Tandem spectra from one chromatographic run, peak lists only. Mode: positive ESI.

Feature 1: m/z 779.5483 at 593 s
133.086 1
177.111 1
184.073 2
777.506 1
779.549 100

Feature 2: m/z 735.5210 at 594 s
177.114 2
735.520 100

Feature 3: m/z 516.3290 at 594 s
309.278 100

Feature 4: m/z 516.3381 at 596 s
515.391 77
516.344 100
516.392 21

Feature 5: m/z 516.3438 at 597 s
515.391 48
516.345 100

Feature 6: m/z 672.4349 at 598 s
133.087 14
177.112 12
283.262 18
311.296 8
672.434 100

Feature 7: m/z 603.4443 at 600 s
601.391 2
603.444 100

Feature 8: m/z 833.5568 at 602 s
184.071 4
309.276 2
310.277 3
831.541 4
833.557 100

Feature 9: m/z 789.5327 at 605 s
184.074 19
310.278 4
789.534 100

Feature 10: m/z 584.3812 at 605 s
133.086 7
166.091 6
177.114 9
333.189 5
582.613 9
584.380 100

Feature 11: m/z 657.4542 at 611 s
177.115 2
220.150 2
309.280 3
310.280 2
313.197 2
657.454 100

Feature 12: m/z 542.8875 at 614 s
157.124 89
429.281 100
524.840 89

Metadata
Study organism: Homo sapiens
Acquired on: maXis
Preparation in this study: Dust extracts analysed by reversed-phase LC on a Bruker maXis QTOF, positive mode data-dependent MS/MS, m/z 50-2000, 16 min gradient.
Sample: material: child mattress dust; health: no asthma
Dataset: Mattress Dust
Tags: asthma
